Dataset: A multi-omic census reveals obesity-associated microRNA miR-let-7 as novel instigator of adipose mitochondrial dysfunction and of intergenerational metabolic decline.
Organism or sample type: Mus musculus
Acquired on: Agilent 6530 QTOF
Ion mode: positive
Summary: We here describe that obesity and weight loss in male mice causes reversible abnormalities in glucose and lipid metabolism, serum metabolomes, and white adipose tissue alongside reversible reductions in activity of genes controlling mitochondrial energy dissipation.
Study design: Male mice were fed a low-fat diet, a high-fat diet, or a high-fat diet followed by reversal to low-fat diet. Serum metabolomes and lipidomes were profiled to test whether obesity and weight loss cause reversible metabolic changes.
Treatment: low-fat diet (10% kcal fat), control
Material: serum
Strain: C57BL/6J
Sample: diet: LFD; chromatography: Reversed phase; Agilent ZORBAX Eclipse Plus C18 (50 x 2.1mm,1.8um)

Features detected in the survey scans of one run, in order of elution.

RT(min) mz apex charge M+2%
9.45 276.170 7.1e2 - -
9.45 1014.669 7.1e2 - -
9.45 915.412 1.0e3 1 -
9.45 140.070 8.2e2 - -
9.45 182.188 7.7e2 - -
9.47 275.163 2.5e3 - -
9.47 306.894 1.1e3 - -
9.47 280.147 8.1e2 - -
9.48 459.276 1.1e3 1 -
9.48 900.450 7.0e2 - -
9.49 275.166 2.3e3 - -
9.49 178.124 1.2e3 - -
9.49 238.909 7.0e2 - -
9.49 443.302 1.2e3 - -
9.50 280.151 1.2e3 - -
9.50 59.062 8.0e2 - -
9.50 140.065 7.5e2 - -
9.50 284.908 7.4e2 - -
9.50 190.980 1.3e3 - -
9.50 521.242 1.2e3 - -
9.50 279.648 9.1e2 - -
9.50 102.961 7.1e2 - -
9.51 93.506 8.0e2 - -
9.51 279.654 7.6e2 - -
9.51 100.959 2.9e3 - -
9.51 85.942 1.8e3 - -
9.51 211.947 9.2e2 - -
9.52 92.505 2.0e3 - -
9.52 139.988 1.8e3 - -
9.52 187.091 1.7e3 - -
9.52 397.237 7.0e2 - -
9.53 70.992 1.8e3 - -
9.53 138.979 1.1e3 - -
9.53 127.975 7.4e2 - -
9.53 124.965 3.1e3 - -
9.53 91.008 3.0e3 - -
9.53 279.151 2.4e3 - -
9.53 943.991 1.5e3 - -
9.53 455.307 1.2e3 - -
9.53 114.955 1.0e3 - -
9.53 141.987 9.7e2 - -
9.53 261.134 8.0e2 - -
9.54 112.018 1.5e3 - -
9.54 126.963 1.3e3 - -
9.54 346.133 9.7e2 - -
9.54 69.995 3.8e3 - -
9.54 111.020 3.3e3 - -
9.54 106.049 8.3e2 - -
9.55 92.006 1.9e3 - -
9.55 293.172 1.2e3 - -
9.55 257.939 1.1e3 - -
9.55 121.170 7.7e2 - -
9.55 116.105 7.4e2 - -
9.55 459.271 1.3e3 - -
9.55 334.911 8.8e2 - -
9.55 352.340 8.2e2 - -
9.55 259.938 7.4e2 - -
9.56 223.989 2.8e3 - -
9.56 217.104 1.4e3 - -
9.56 252.860 1.2e3 - -
9.56 332.919 1.2e3 - -
9.56 352.336 8.6e2 - -
9.56 295.883 1.1e3 - -
9.56 145.112 1.1e3 - -
9.56 93.503 1.0e3 - -
9.56 875.591 9.0e2 - -
9.56 173.077 8.6e2 - -
9.56 873.613 7.1e2 - -
9.57 250.863 1.1e3 - -
9.58 147.114 8.0e2 - -
9.58 151.036 2.8e3 - -
9.58 314.942 7.9e2 - -
9.58 270.164 7.9e2 - -
9.58 138.979 7.5e2 - -
9.59 275.913 1.5e3 - -
9.59 273.918 3.4e3 - -
9.59 232.891 1.6e3 - -
9.59 178.121 8.3e2 - -
9.59 87.937 7.4e2 - -
9.59 90.614 7.2e2 - -
9.59 290.891 7.1e2 - -
9.60 121.140 1.5e3 - -
9.60 121.171 8.6e2 - -
9.60 149.953 8.2e2 - -
9.60 65.019 7.0e2 - -
9.60 239.967 7.5e2 - -
9.60 90.935 7.1e2 - -
9.61 112.016 1.2e3 - -
9.61 82.023 8.0e2 - -
9.61 248.866 7.0e2 - -
9.61 140.962 3.0e3 - -
9.61 289.891 2.5e3 1 -
9.61 255.942 1.7e3 - -
9.61 214.918 1.4e3 - -
9.61 147.983 1.2e3 - -
9.61 129.980 8.9e2 - -
9.61 152.036 6.9e2 - -
9.62 110.009 2.8e3 - -
9.62 87.511 8.4e2 - -
9.62 248.862 7.9e2 - -
9.63 60.045 2.0e3 - -
9.63 288.898 1.1e3 - -
9.63 181.990 1.8e3 - -
9.64 230.891 2.6e3 - -
9.64 195.994 2.5e3 - -
9.64 149.985 1.5e3 - -
9.64 89.009 1.2e3 - -
9.64 295.886 7.5e2 - -
9.65 133.973 1.3e3 - -
9.65 286.896 1.2e3 - -
9.65 417.844 9.8e2 - -
9.66 297.879 7.2e2 - -
9.67 95.971 1.1e3 - -
9.67 140.066 7.2e2 - -
9.68 286.892 1.2e3 - -
9.69 126.984 7.1e2 - -
9.69 88.510 2.3e3 - -
9.69 149.952 1.5e3 - -
9.69 200.996 1.3e3 - -
9.69 244.867 9.0e2 - -
9.70 142.963 3.8e3 - -
9.70 109.946 1.7e3 - -
9.70 89.612 9.1e2 - -
9.70 183.990 4.0e3 - -
9.70 246.863 3.9e3 - -
9.70 68.994 3.6e3 - -
9.70 328.916 2.0e3 - -
9.70 56.943 1.6e3 - -
9.70 295.883 1.0e3 - -
9.70 247.940 7.4e2 - -
9.71 95.967 1.1e3 - -
9.71 153.955 9.9e2 - -
9.71 180.990 2.7e3 - -
9.71 285.895 1.9e3 - -
9.71 151.950 1.2e3 - -
9.71 178.991 7.9e2 - -
9.71 318.794 7.0e2 - -
9.72 89.584 1.7e3 - -
9.72 181.989 1.1e3 - -
9.72 147.980 1.0e3 - -
9.72 318.789 9.4e2 - -
9.72 223.991 1.5e3 - -
9.72 299.913 1.0e3 - -
9.72 255.942 7.7e2 - -
9.73 110.017 2.4e3 - -
9.73 89.608 8.7e2 - -
9.73 363.791 8.0e2 - -
9.74 288.893 1.6e3 - -
9.74 129.013 7.4e2 - -
9.75 304.891 1.4e3 - -
9.75 100.935 1.5e3 - -
9.76 154.968 2.3e3 - -
9.76 318.886 2.1e3 - -
9.76 320.885 9.7e2 - -
9.76 118.909 8.7e2 - -
9.76 236.835 8.4e2 - -
9.77 90.904 1.5e3 - -
9.77 170.962 1.3e3 - -
9.77 156.967 1.1e3 - -
9.77 294.864 1.0e3 - -
9.77 924.012 7.8e2 - -
9.77 277.861 2.8e3 - -
9.77 130.005 9.9e2 - -
9.77 59.061 8.3e2 - -
9.78 121.140 2.6e3 - -
9.78 108.962 2.3e3 - -
9.80 258.887 1.5e3 - -
9.80 112.957 1.4e3 - -
9.80 282.909 1.0e3 - -
9.80 241.884 2.2e3 - -
9.80 299.911 1.2e3 - -
9.80 288.898 1.2e3 - -
9.80 420.317 9.3e2 - -
9.80 201.977 9.2e2 - -
9.80 183.131 8.2e2 - -
9.81 272.901 7.4e2 - -
9.82 140.992 9.6e2 - -
9.83 181.987 9.0e2 - -
9.83 67.936 8.0e2 - -
9.83 328.919 1.0e3 - -
9.83 178.989 7.3e2 - -
9.84 98.965 1.1e3 - -
9.84 143.992 7.4e2 - -
9.85 121.171 1.3e3 - -
9.85 137.966 7.0e2 - -
9.86 258.885 1.1e3 - -
9.86 181.990 7.9e2 - -
9.87 328.914 7.1e2 - -
9.88 133.972 7.2e2 - -
9.88 328.918 8.4e2 - -
9.89 100.156 7.5e2 - -
9.90 247.944 1.4e3 - -
9.91 288.901 7.1e2 - -
9.92 110.015 1.3e3 - -
9.93 258.888 1.0e3 - -
9.93 924.021 7.7e2 - -
9.94 172.956 1.0e3 - -
9.94 89.011 7.5e2 - -
9.96 236.938 9.1e2 - -
9.96 183.096 8.0e2 - -
9.97 200.991 8.3e2 - -
